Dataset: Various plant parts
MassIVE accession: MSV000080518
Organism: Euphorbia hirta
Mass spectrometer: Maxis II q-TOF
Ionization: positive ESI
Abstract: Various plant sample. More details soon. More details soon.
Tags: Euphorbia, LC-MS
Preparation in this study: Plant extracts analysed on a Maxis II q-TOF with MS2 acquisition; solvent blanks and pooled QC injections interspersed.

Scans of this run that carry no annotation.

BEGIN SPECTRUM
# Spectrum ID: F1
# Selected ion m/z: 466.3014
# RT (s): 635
(160.080 : 2), (215.138 : 3), (299.229 : 3), (300.242 : 2), (313.176 : 17),
(314.177 : 5), (364.198 : 18), (364.244 : 3), (365.206 : 17), (366.209 : 5),
(430.342 : 2), (432.264 : 7), (433.267 : 8), (434.283 : 2), (447.288 : 18),
(448.289 : 19), (449.294 : 3), (466.299 : 100)
END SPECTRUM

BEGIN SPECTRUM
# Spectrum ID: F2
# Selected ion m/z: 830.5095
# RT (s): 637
(73.029 : 2), (91.040 : 2), (99.078 : 1), (109.063 : 1), (115.079 : 2),
(145.098 : 1), (157.954 : 1), (163.107 : 1), (167.079 : 1), (333.202 : 2),
(334.212 : 2), (368.909 : 1), (386.209 : 1), (405.236 : 1), (529.379 : 1),
(633.437 : 1), (797.410 : 1), (830.509 : 100)
END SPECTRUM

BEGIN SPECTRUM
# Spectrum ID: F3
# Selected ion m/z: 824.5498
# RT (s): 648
(121.100 : 9), (161.130 : 9), (227.128 : 12), (259.207 : 12), (275.199 : 39),
(277.209 : 9), (331.222 : 12), (335.256 : 100), (349.236 : 42), (351.262 : 9),
(367.248 : 16), (489.355 : 9), (557.418 : 11), (609.451 : 61), (610.463 : 10),
(627.459 : 50), (628.470 : 18), (662.443 : 9)
END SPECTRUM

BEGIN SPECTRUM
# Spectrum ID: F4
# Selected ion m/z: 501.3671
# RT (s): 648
(80.049 : 31), (88.074 : 26), (155.123 : 31), (157.094 : 26), (175.147 : 60),
(189.159 : 27), (195.114 : 27), (215.094 : 38), (225.141 : 45), (233.183 : 42),
(271.156 : 100), (273.208 : 37), (311.251 : 33), (325.307 : 25), (339.203 : 25),
(442.296 : 39), (443.300 : 43), (485.395 : 25)
END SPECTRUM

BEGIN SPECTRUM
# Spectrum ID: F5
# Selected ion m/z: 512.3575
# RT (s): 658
(91.053 : 8), (127.041 : 18), (145.051 : 6), (183.104 : 5), (200.126 : 13),
(228.081 : 6), (238.143 : 8), (266.139 : 6), (284.149 : 12), (326.154 : 11),
(340.209 : 4), (382.220 : 69), (383.231 : 4), (400.236 : 16), (438.283 : 100),
(439.280 : 14), (452.339 : 4), (512.357 : 78)
END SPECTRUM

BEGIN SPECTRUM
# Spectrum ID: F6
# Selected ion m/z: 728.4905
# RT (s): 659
(197.151 : 4), (215.168 : 4), (261.216 : 9), (262.227 : 3), (269.173 : 15),
(271.190 : 100), (271.244 : 5), (272.190 : 11), (335.257 : 100), (336.263 : 10),
(505.392 : 4), (531.402 : 78), (532.401 : 10), (549.408 : 7), (550.414 : 5)
END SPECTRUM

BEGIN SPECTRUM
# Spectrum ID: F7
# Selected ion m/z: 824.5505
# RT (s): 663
(229.141 : 13), (257.188 : 9), (275.200 : 14), (309.206 : 7), (335.255 : 100),
(336.252 : 8), (349.239 : 25), (350.241 : 7), (367.251 : 7), (423.323 : 11),
(424.316 : 8), (442.323 : 7), (489.346 : 7), (569.417 : 9), (609.448 : 47),
(610.440 : 10), (627.463 : 22), (628.458 : 8)
END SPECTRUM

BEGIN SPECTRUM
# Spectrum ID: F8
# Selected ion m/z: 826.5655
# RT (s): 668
(121.100 : 6), (259.205 : 7), (261.221 : 5), (277.216 : 57), (295.224 : 11),
(335.257 : 100), (336.260 : 26), (337.268 : 6), (349.234 : 5), (350.240 : 5),
(351.252 : 36), (369.261 : 33), (610.454 : 5), (611.466 : 24), (612.466 : 5),
(629.476 : 97), (630.480 : 28), (647.484 : 14)
END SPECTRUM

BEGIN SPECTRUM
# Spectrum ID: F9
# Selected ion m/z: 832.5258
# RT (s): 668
(97.031 : 1), (119.086 : 1), (151.114 : 1), (159.113 : 1), (163.109 : 1),
(195.951 : 1), (226.133 : 1), (229.147 : 1), (230.159 : 1), (239.167 : 1),
(249.155 : 2), (293.698 : 1), (350.065 : 1), (479.396 : 1), (616.885 : 1),
(717.250 : 1), (787.460 : 1), (832.524 : 100)
END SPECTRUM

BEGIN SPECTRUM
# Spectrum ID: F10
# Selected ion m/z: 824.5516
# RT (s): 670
(227.127 : 8), (229.143 : 30), (261.220 : 11), (269.175 : 10), (275.199 : 15),
(335.258 : 100), (336.261 : 12), (349.237 : 32), (489.355 : 34), (507.367 : 7),
(529.387 : 20), (530.391 : 6), (543.400 : 6), (569.417 : 19), (609.449 : 37),
(610.458 : 10), (627.462 : 24), (628.465 : 8)
END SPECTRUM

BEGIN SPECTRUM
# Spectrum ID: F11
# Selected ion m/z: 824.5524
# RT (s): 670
(227.128 : 6), (229.142 : 26), (261.220 : 13), (269.175 : 11), (275.201 : 16),
(335.258 : 100), (336.259 : 13), (349.236 : 29), (489.354 : 34), (490.360 : 5),
(507.367 : 7), (529.388 : 18), (530.392 : 6), (569.417 : 16), (609.450 : 34),
(610.451 : 7), (627.461 : 23), (628.466 : 7)
END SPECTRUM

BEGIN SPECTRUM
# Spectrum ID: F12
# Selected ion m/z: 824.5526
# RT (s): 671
(173.120 : 6), (227.128 : 9), (229.143 : 27), (261.221 : 12), (269.175 : 6),
(275.199 : 18), (309.205 : 7), (335.257 : 100), (336.261 : 15), (349.236 : 31),
(489.356 : 26), (490.356 : 6), (529.385 : 19), (569.420 : 18), (609.451 : 30),
(610.454 : 7), (627.460 : 20), (628.462 : 6)
END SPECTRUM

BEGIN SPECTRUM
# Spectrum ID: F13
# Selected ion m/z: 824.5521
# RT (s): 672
(227.127 : 16), (229.143 : 32), (257.188 : 8), (261.221 : 13), (269.174 : 10),
(275.198 : 23), (309.206 : 14), (335.258 : 100), (336.260 : 12), (349.237 : 36),
(367.250 : 7), (489.355 : 30), (529.387 : 19), (569.420 : 25), (609.448 : 36),
(610.458 : 7), (627.461 : 23), (628.463 : 7)
END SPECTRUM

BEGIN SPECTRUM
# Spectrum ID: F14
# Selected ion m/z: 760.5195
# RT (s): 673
(133.103 : 5), (159.116 : 3), (177.127 : 6), (184.073 : 3), (269.170 : 6),
(301.198 : 30), (337.274 : 25), (505.389 : 75), (506.391 : 16), (531.401 : 21),
(532.418 : 5), (563.428 : 100), (563.508 : 5), (564.437 : 18), (760.530 : 7)
END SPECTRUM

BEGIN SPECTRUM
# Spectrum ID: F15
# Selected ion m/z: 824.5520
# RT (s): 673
(227.128 : 11), (229.143 : 20), (257.189 : 6), (261.221 : 10), (269.174 : 7),
(275.200 : 23), (309.205 : 12), (335.258 : 100), (336.260 : 12), (349.237 : 39),
(489.358 : 21), (529.386 : 14), (569.419 : 25), (570.424 : 8), (609.449 : 31),
(610.449 : 6), (627.458 : 18), (628.467 : 6)
END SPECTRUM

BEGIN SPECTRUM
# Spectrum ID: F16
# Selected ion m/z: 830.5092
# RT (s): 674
(85.028 : 1), (93.070 : 1), (97.025 : 1), (97.097 : 1), (101.025 : 1),
(131.086 : 1), (151.112 : 1), (179.139 : 1), (185.043 : 1), (207.100 : 1),
(214.112 : 1), (370.254 : 1), (519.298 : 1), (520.282 : 1), (551.283 : 1),
(630.474 : 1), (632.477 : 1), (830.507 : 100)
END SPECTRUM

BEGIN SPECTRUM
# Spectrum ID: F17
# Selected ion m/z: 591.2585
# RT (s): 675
(73.066 : 2), (74.914 : 1), (131.072 : 2), (133.108 : 2), (135.115 : 2),
(139.075 : 2), (147.046 : 1), (153.105 : 2), (177.054 : 1), (199.146 : 3),
(285.116 : 1), (310.667 : 1), (394.089 : 2), (447.005 : 1), (489.555 : 2),
(531.236 : 3), (589.145 : 2), (591.261 : 100)
END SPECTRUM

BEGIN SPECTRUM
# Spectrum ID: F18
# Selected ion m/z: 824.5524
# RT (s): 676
(229.143 : 8), (257.189 : 7), (261.221 : 9), (269.174 : 15), (275.199 : 19),
(309.206 : 10), (335.257 : 100), (336.260 : 15), (349.237 : 29), (489.357 : 8),
(515.369 : 7), (529.387 : 33), (530.393 : 7), (569.418 : 23), (570.424 : 6),
(609.450 : 31), (610.451 : 8), (627.459 : 18)
END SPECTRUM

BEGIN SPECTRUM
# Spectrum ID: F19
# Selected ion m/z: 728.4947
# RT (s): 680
(149.133 : 3), (195.138 : 6), (269.174 : 75), (270.178 : 7), (337.274 : 56),
(338.277 : 8), (531.403 : 100), (532.406 : 26), (549.416 : 7)
END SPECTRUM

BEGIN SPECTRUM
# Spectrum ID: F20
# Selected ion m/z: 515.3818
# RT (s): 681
(88.074 : 13), (104.944 : 13), (135.115 : 12), (143.105 : 100), (164.159 : 12),
(177.087 : 26), (205.119 : 34), (288.130 : 11), (309.228 : 13), (313.208 : 17),
(321.167 : 12), (422.313 : 17), (437.339 : 26), (438.308 : 24), (450.382 : 12),
(455.346 : 16), (461.377 : 15), (499.367 : 13)
END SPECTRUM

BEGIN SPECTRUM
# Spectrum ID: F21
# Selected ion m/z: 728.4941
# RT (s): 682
(149.133 : 6), (195.137 : 4), (263.235 : 4), (269.174 : 82), (270.178 : 7),
(337.272 : 58), (338.275 : 7), (531.403 : 100), (532.405 : 25), (549.413 : 7)
END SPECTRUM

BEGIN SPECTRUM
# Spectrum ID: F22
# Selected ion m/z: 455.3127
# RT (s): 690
(95.084 : 1), (121.100 : 2), (133.101 : 2), (135.120 : 2), (147.120 : 2),
(165.089 : 10), (191.102 : 1), (203.107 : 2), (205.122 : 11), (261.183 : 33),
(262.185 : 3), (409.349 : 2), (411.319 : 2), (437.343 : 2), (438.320 : 2),
(439.320 : 2), (439.372 : 2), (455.311 : 100)
END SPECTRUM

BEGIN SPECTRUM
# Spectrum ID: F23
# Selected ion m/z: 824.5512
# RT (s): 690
(227.126 : 9), (255.158 : 21), (257.191 : 7), (261.218 : 14), (269.174 : 67),
(270.176 : 7), (275.198 : 21), (335.257 : 98), (336.259 : 16), (349.237 : 36),
(367.245 : 14), (489.351 : 12), (515.371 : 19), (529.387 : 100), (530.390 : 19),
(609.445 : 30), (627.459 : 32), (628.461 : 8)
END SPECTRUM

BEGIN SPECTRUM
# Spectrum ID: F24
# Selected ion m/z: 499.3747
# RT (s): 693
(236.128 : 38), (237.130 : 4), (254.137 : 52), (255.141 : 5), (310.199 : 100),
(311.199 : 10), (422.322 : 8), (457.325 : 5), (482.349 : 4), (499.369 : 12)
END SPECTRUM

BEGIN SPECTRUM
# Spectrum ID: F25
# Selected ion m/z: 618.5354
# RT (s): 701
(121.099 : 7), (147.117 : 7), (149.131 : 6), (161.131 : 10), (163.147 : 9),
(175.148 : 18), (189.163 : 13), (191.179 : 50), (192.183 : 6), (193.158 : 9),
(203.179 : 10), (207.175 : 6), (217.195 : 7), (365.319 : 12), (383.329 : 100),
(384.333 : 23), (401.342 : 30), (402.340 : 6)
END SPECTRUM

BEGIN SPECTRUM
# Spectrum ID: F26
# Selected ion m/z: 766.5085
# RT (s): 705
(93.070 : 4), (107.085 : 3), (121.099 : 4), (199.146 : 3), (235.169 : 7),
(309.204 : 58), (310.209 : 8), (335.257 : 100), (336.262 : 19), (569.417 : 89),
(570.422 : 20), (587.430 : 11)
END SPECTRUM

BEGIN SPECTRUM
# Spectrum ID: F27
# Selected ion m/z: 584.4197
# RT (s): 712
(109.100 : 33), (121.100 : 29), (133.098 : 22), (135.115 : 34), (145.100 : 36),
(157.103 : 27), (159.116 : 29), (171.114 : 24), (173.132 : 31), (175.148 : 31),
(181.118 : 26), (187.150 : 24), (197.134 : 29), (199.152 : 23), (211.146 : 24),
(221.149 : 22), (255.178 : 32), (584.419 : 100)
END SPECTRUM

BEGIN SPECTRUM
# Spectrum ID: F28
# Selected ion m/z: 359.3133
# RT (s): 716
(71.088 : 10), (85.102 : 13), (95.085 : 6), (107.082 : 6), (109.101 : 5),
(111.115 : 10), (123.115 : 4), (127.078 : 7), (151.151 : 8), (163.077 : 20),
(197.151 : 6), (249.252 : 9), (264.278 : 5), (267.264 : 45), (268.265 : 8),
(285.280 : 7), (341.306 : 100), (342.309 : 8)
END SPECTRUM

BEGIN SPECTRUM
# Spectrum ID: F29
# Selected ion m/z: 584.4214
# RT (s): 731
(107.085 : 24), (109.099 : 37), (119.083 : 25), (121.099 : 26), (133.101 : 21),
(143.084 : 18), (145.099 : 42), (157.101 : 21), (171.118 : 19), (173.133 : 30),
(175.147 : 18), (187.149 : 22), (199.147 : 26), (209.133 : 32), (211.146 : 20),
(255.173 : 27), (349.250 : 20), (584.414 : 100)
END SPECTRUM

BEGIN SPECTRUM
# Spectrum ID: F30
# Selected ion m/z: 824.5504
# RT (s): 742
(121.104 : 10), (133.103 : 8), (135.117 : 8), (229.144 : 10), (241.202 : 6),
(259.205 : 30), (261.222 : 11), (275.200 : 12), (333.242 : 36), (334.261 : 6),
(335.258 : 84), (336.262 : 7), (569.424 : 8), (610.449 : 7), (611.464 : 100),
(612.467 : 28), (627.463 : 9), (824.547 : 8)
END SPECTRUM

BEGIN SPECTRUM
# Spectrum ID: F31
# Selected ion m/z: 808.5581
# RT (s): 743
(133.102 : 5), (135.116 : 5), (147.116 : 7), (159.117 : 8), (161.131 : 5),
(241.193 : 7), (259.207 : 26), (261.219 : 13), (331.223 : 5), (333.242 : 55),
(334.251 : 6), (335.256 : 61), (336.257 : 9), (337.273 : 8), (593.448 : 13),
(611.465 : 100), (612.466 : 27), (755.504 : 5)
END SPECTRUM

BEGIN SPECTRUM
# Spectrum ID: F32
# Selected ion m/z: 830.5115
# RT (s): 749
(337.268 : 2), (351.248 : 3), (425.215 : 2), (519.303 : 2), (520.281 : 3),
(578.297 : 3), (579.307 : 5), (662.399 : 6), (663.399 : 7), (702.415 : 6),
(703.435 : 5), (734.413 : 6), (735.431 : 3), (742.453 : 3), (743.446 : 5),
(811.498 : 5), (812.506 : 3), (830.513 : 100)
END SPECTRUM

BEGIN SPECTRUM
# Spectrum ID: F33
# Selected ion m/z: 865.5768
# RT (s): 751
(121.014 : 16), (123.118 : 19), (145.100 : 15), (159.113 : 17), (165.165 : 19),
(191.175 : 15), (198.122 : 15), (229.193 : 13), (237.164 : 20), (251.118 : 15),
(315.779 : 12), (349.229 : 13), (393.308 : 13), (409.272 : 13), (459.367 : 15),
(487.281 : 13), (639.500 : 13), (865.580 : 100)
END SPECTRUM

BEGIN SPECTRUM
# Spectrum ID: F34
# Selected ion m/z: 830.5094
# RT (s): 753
(327.236 : 2), (519.301 : 3), (520.293 : 2), (663.401 : 3), (703.389 : 5),
(704.419 : 5), (719.440 : 2), (741.448 : 2), (742.433 : 3), (743.432 : 9),
(744.433 : 9), (745.436 : 3), (783.467 : 12), (784.471 : 12), (811.491 : 5),
(812.509 : 7), (813.504 : 3), (830.506 : 100)
END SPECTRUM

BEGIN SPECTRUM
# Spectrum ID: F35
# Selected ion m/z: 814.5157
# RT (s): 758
(93.071 : 1), (109.081 : 1), (111.048 : 1), (123.084 : 1), (145.057 : 1),
(157.110 : 1), (158.101 : 1), (164.149 : 1), (184.074 : 1), (186.075 : 1),
(197.130 : 1), (212.139 : 1), (227.111 : 1), (239.206 : 1), (260.208 : 1),
(353.129 : 1), (601.440 : 1), (814.513 : 100)
END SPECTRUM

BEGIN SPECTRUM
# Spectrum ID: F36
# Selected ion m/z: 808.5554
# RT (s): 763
(121.102 : 5), (133.101 : 7), (135.118 : 5), (241.193 : 5), (259.204 : 25),
(261.221 : 8), (333.241 : 26), (335.254 : 43), (336.260 : 14), (337.270 : 8),
(349.231 : 6), (350.235 : 6), (351.248 : 6), (593.455 : 9), (610.449 : 17),
(611.463 : 100), (612.466 : 20), (628.462 : 6)
END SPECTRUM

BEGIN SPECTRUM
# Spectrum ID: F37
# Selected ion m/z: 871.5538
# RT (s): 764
(147.114 : 6), (229.147 : 7), (259.208 : 10), (261.223 : 18), (275.199 : 6),
(277.217 : 7), (333.237 : 7), (335.256 : 100), (335.297 : 6), (336.261 : 13),
(349.234 : 5), (351.249 : 16), (353.269 : 7), (380.240 : 9), (414.247 : 57),
(415.253 : 8), (674.462 : 22), (692.467 : 10)
END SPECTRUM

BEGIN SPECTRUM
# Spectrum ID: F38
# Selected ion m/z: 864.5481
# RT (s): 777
(81.070 : 5), (109.100 : 5), (135.115 : 5), (149.131 : 4), (161.135 : 5),
(173.137 : 5), (191.107 : 15), (259.208 : 6), (261.220 : 17), (333.240 : 6),
(335.257 : 100), (336.257 : 12), (337.272 : 10), (569.294 : 12), (595.473 : 9),
(613.482 : 33), (614.484 : 8), (864.546 : 11)
END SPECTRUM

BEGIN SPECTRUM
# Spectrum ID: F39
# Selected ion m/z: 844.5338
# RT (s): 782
(135.116 : 5), (147.119 : 4), (261.225 : 19), (277.217 : 4), (333.247 : 4),
(335.258 : 100), (335.303 : 4), (336.258 : 10), (351.254 : 8), (353.268 : 15),
(354.271 : 5), (387.230 : 71), (388.230 : 4), (647.436 : 44), (648.452 : 4),
(665.457 : 18), (666.465 : 4), (844.542 : 4)
END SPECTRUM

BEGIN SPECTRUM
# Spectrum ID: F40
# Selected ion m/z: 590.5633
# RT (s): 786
(145.026 : 2), (145.030 : 3), (177.054 : 58), (178.057 : 12), (210.185 : 18),
(210.227 : 2), (267.160 : 7), (313.273 : 6), (505.398 : 2), (590.562 : 100)
END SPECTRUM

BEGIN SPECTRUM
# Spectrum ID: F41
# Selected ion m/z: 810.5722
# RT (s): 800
(107.085 : 3), (161.131 : 4), (163.149 : 3), (241.193 : 4), (243.208 : 5),
(259.207 : 14), (261.220 : 14), (263.237 : 3), (333.241 : 22), (334.242 : 3),
(335.257 : 39), (336.260 : 7), (337.273 : 27), (338.272 : 3), (595.470 : 11),
(613.483 : 100), (614.485 : 27), (757.523 : 5)
END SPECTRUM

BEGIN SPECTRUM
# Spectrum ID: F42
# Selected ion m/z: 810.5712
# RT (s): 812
(135.117 : 5), (147.115 : 4), (149.133 : 4), (161.132 : 5), (259.206 : 33),
(261.217 : 5), (333.240 : 33), (334.245 : 5), (335.257 : 25), (336.260 : 18),
(337.272 : 39), (338.277 : 6), (351.254 : 5), (352.253 : 6), (595.468 : 12),
(612.466 : 10), (613.480 : 100), (614.484 : 27)
END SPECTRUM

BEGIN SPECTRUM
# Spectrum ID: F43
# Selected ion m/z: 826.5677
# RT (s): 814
(121.102 : 19), (147.116 : 11), (161.130 : 7), (229.140 : 22), (241.198 : 10),
(257.187 : 9), (259.205 : 38), (275.199 : 14), (333.240 : 50), (335.255 : 15),
(337.273 : 100), (338.278 : 14), (349.237 : 27), (491.374 : 16), (595.484 : 11),
(613.481 : 73), (614.489 : 30), (629.469 : 11)
END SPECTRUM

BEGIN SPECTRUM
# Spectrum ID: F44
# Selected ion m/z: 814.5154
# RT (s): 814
(83.085 : 1), (91.042 : 1), (95.084 : 2), (105.078 : 2), (121.103 : 1),
(123.115 : 2), (135.116 : 3), (162.132 : 2), (175.145 : 2), (184.071 : 1),
(218.198 : 1), (335.255 : 3), (337.275 : 1), (360.247 : 1), (519.294 : 3),
(551.435 : 2), (615.490 : 1), (814.516 : 100)
END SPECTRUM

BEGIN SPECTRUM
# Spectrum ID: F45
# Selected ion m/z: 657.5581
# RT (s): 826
(127.112 : 6), (135.116 : 5), (161.132 : 6), (187.150 : 5), (189.165 : 9),
(201.163 : 5), (203.179 : 17), (205.159 : 7), (217.194 : 4), (219.174 : 4),
(221.189 : 10), (235.205 : 4), (367.300 : 5), (409.348 : 44), (410.350 : 12),
(427.358 : 100), (428.361 : 23), (444.383 : 6)
END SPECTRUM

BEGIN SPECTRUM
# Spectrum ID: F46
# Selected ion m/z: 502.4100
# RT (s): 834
(109.099 : 6), (173.117 : 4), (229.144 : 100), (230.147 : 5), (313.274 : 81),
(314.279 : 10), (467.373 : 59), (468.376 : 9), (502.408 : 8)
END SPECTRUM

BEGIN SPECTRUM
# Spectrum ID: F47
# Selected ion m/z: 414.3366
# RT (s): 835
(81.071 : 12), (95.086 : 13), (109.102 : 13), (123.117 : 14), (137.061 : 100),
(137.134 : 20), (149.133 : 19), (163.077 : 11), (163.149 : 23), (177.092 : 77),
(177.165 : 9), (191.108 : 29), (191.181 : 27), (205.124 : 21), (205.196 : 14),
(247.243 : 10), (397.311 : 45), (398.315 : 11)
END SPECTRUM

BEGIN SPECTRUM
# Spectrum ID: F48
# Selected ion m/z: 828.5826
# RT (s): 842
(95.084 : 8), (149.133 : 8), (245.138 : 8), (261.220 : 25), (269.175 : 19),
(277.217 : 6), (335.257 : 33), (336.256 : 7), (337.274 : 100), (338.277 : 10),
(351.256 : 11), (491.369 : 18), (531.403 : 68), (532.410 : 19), (597.487 : 10),
(615.497 : 80), (616.501 : 24), (828.586 : 10)
END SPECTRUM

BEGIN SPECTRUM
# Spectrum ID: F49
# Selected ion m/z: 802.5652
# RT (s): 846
(121.101 : 9), (133.102 : 5), (227.126 : 6), (241.194 : 6), (259.205 : 36),
(275.198 : 13), (313.273 : 100), (314.274 : 11), (333.241 : 26), (349.238 : 19),
(467.370 : 14), (507.403 : 19), (508.409 : 5), (547.441 : 6), (571.478 : 7),
(589.482 : 61), (590.480 : 12), (802.555 : 8)
END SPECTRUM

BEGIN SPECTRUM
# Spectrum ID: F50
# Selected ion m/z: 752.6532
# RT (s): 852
(81.069 : 4), (107.086 : 4), (149.131 : 4), (195.138 : 8), (203.179 : 19),
(221.190 : 7), (321.311 : 6), (338.341 : 100), (339.344 : 14)
END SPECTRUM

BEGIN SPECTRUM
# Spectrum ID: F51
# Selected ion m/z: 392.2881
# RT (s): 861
(149.024 : 100), (150.027 : 14), (167.034 : 20), (168.037 : 4)
END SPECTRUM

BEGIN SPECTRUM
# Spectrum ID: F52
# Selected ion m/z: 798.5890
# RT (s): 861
(71.086 : 3), (113.132 : 23), (149.024 : 100), (150.026 : 5), (167.034 : 38),
(261.148 : 11), (279.159 : 28), (391.284 : 84), (392.287 : 13)
END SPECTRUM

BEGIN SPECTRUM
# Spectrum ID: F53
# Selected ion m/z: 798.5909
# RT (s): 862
(113.132 : 18), (149.024 : 91), (150.026 : 4), (167.034 : 31), (261.148 : 11),
(279.159 : 26), (391.285 : 100), (392.287 : 14)
END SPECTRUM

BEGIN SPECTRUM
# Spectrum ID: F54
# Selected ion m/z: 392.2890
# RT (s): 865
(149.025 : 100), (150.027 : 17), (167.034 : 29), (168.037 : 4), (279.158 : 3)
END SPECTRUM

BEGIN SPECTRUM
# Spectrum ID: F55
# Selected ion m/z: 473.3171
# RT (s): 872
(361.192 : 26), (362.191 : 3), (417.255 : 66), (418.259 : 11), (473.317 : 100)
END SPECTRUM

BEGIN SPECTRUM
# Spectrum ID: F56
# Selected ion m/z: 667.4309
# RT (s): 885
(329.110 : 20), (337.276 : 3), (357.106 : 27), (389.133 : 100), (390.138 : 12)
END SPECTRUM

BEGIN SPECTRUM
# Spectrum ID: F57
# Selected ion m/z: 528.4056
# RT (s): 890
(147.043 : 74), (148.046 : 5), (347.330 : 100), (348.334 : 13), (511.377 : 3)
END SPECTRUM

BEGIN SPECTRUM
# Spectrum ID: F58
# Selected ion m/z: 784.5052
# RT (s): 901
(81.074 : 2), (83.089 : 2), (135.114 : 2), (163.089 : 1), (275.192 : 3),
(277.214 : 2), (291.206 : 2), (305.367 : 1), (335.245 : 3), (340.359 : 22),
(341.358 : 5), (374.182 : 2), (393.350 : 2), (411.364 : 4), (411.379 : 3),
(506.269 : 2), (519.291 : 2), (784.507 : 100)
END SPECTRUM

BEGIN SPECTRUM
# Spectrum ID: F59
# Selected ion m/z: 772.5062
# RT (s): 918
(70.078 : 2), (85.101 : 2), (91.057 : 2), (104.111 : 2), (107.087 : 2),
(109.063 : 2), (113.100 : 2), (123.116 : 3), (127.145 : 2), (148.865 : 2),
(153.095 : 2), (258.179 : 2), (287.224 : 2), (321.217 : 2), (493.265 : 5),
(494.269 : 2), (719.837 : 2), (772.502 : 100)
END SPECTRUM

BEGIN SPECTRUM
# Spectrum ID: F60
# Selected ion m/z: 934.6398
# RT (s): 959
(219.174 : 23), (415.176 : 41), (471.239 : 66), (527.300 : 100), (528.303 : 22),
(581.240 : 42), (583.364 : 17), (637.301 : 68), (638.304 : 16), (639.427 : 19),
(675.353 : 18), (693.366 : 83), (694.369 : 22), (731.415 : 25), (749.427 : 100),
(750.432 : 31), (805.490 : 23), (934.643 : 60)
END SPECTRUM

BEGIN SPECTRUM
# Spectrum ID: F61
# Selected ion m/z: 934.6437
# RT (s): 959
(415.175 : 16), (471.240 : 26), (527.301 : 48), (528.305 : 10), (581.240 : 20),
(583.362 : 10), (637.304 : 33), (638.306 : 7), (639.425 : 9), (675.352 : 10),
(693.364 : 52), (694.369 : 15), (731.415 : 16), (749.427 : 100), (750.429 : 26),
(805.488 : 21), (806.491 : 7), (934.643 : 58)
END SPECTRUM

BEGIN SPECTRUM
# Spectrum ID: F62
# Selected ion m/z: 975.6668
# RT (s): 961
(97.045 : 8), (109.024 : 7), (119.082 : 9), (123.116 : 8), (125.104 : 8),
(136.097 : 8), (182.087 : 8), (195.112 : 8), (205.071 : 7), (224.153 : 9),
(225.139 : 7), (259.158 : 9), (313.274 : 13), (327.141 : 9), (329.219 : 7),
(381.155 : 8), (574.488 : 18), (975.666 : 100)
END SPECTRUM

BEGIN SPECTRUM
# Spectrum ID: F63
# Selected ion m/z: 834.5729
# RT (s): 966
(121.101 : 4), (127.040 : 6), (135.117 : 4), (149.132 : 4), (161.131 : 4),
(187.058 : 6), (191.106 : 6), (205.073 : 10), (243.210 : 7), (259.206 : 9),
(261.221 : 20), (333.243 : 7), (335.258 : 100), (336.259 : 13), (337.275 : 10),
(595.470 : 12), (613.481 : 39), (614.488 : 9)
END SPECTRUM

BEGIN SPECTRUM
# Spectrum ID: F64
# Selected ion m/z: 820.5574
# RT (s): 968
(121.101 : 4), (149.131 : 4), (159.116 : 3), (173.047 : 3), (241.192 : 3),
(243.210 : 5), (259.205 : 4), (261.221 : 15), (333.244 : 9), (335.257 : 100),
(336.259 : 16), (337.275 : 10), (525.308 : 4), (595.470 : 11), (613.482 : 31),
(614.487 : 7), (820.556 : 18)
END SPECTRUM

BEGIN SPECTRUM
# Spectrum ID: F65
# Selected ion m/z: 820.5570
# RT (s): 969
(135.117 : 4), (173.043 : 3), (243.211 : 5), (259.205 : 7), (261.221 : 19),
(333.240 : 7), (335.258 : 100), (336.260 : 13), (337.274 : 9), (525.305 : 5),
(595.471 : 12), (613.483 : 31), (614.486 : 11), (820.556 : 20)
END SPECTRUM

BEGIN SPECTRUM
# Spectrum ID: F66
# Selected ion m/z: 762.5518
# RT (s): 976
(135.117 : 3), (150.075 : 5), (243.213 : 5), (259.207 : 7), (261.221 : 18),
(333.243 : 8), (335.258 : 100), (336.261 : 13), (337.271 : 9), (595.473 : 13),
(613.482 : 32), (614.488 : 6), (762.553 : 9)
END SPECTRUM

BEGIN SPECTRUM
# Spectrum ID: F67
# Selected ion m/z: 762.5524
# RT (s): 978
(135.117 : 3), (150.076 : 4), (163.148 : 3), (259.205 : 8), (261.221 : 16),
(333.242 : 9), (335.259 : 100), (336.261 : 14), (337.274 : 11), (467.299 : 3),
(595.471 : 13), (596.476 : 3), (613.483 : 37), (614.484 : 9), (762.551 : 13)
END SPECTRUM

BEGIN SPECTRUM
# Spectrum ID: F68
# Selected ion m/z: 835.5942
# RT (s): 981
(95.082 : 4), (127.039 : 11), (133.048 : 5), (145.051 : 5), (187.059 : 23),
(205.070 : 29), (259.203 : 6), (261.221 : 17), (262.227 : 7), (333.238 : 8),
(335.258 : 100), (336.262 : 35), (337.270 : 11), (595.473 : 6), (596.476 : 8),
(613.488 : 20), (614.485 : 26), (615.493 : 5)
END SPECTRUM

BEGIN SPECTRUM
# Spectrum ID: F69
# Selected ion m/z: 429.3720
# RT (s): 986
(71.088 : 2), (111.118 : 2), (149.096 : 4), (163.112 : 12), (165.092 : 49),
(166.096 : 3), (175.115 : 2), (177.093 : 3), (191.107 : 5), (205.125 : 5),
(219.139 : 5), (233.157 : 3), (261.189 : 2), (289.223 : 2), (303.237 : 2),
(401.342 : 2), (411.368 : 2), (429.375 : 100)
END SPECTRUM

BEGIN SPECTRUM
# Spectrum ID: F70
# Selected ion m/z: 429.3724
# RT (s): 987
(149.098 : 3), (163.113 : 11), (165.093 : 46), (166.095 : 3), (175.113 : 3),
(177.092 : 3), (191.108 : 3), (205.124 : 6), (219.139 : 4), (233.156 : 2),
(247.171 : 2), (275.203 : 2), (289.218 : 2), (303.233 : 2), (317.249 : 1),
(411.366 : 2), (429.377 : 100)
END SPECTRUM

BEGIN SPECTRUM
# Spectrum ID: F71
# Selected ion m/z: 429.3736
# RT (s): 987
(149.097 : 1), (163.113 : 6), (165.093 : 30), (166.096 : 2), (175.113 : 1),
(177.093 : 2), (191.108 : 2), (201.128 : 1), (205.124 : 3), (219.140 : 3),
(233.155 : 2), (247.172 : 1), (275.203 : 1), (289.218 : 1), (303.234 : 1),
(401.344 : 1), (411.365 : 2), (429.378 : 100)
END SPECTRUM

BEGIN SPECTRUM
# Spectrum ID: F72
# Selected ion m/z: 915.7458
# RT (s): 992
(165.093 : 6), (187.077 : 5), (429.375 : 57), (430.378 : 10), (451.360 : 100),
(452.363 : 15), (469.369 : 61), (470.371 : 12)
END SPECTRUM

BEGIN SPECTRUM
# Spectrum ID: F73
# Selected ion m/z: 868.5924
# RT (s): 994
(112.077 : 6), (117.089 : 7), (166.088 : 7), (175.134 : 5), (233.177 : 4),
(256.120 : 100), (257.123 : 6), (335.260 : 5), (868.600 : 35)
END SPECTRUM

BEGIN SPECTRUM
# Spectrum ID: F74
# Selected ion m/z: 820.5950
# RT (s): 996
(109.102 : 5), (135.118 : 4), (259.207 : 8), (261.223 : 16), (287.238 : 6),
(289.254 : 14), (333.244 : 10), (335.260 : 84), (336.264 : 11), (337.276 : 11),
(361.275 : 9), (363.292 : 76), (364.294 : 11), (365.308 : 9), (623.509 : 23),
(624.511 : 5), (641.518 : 100), (642.523 : 22)
END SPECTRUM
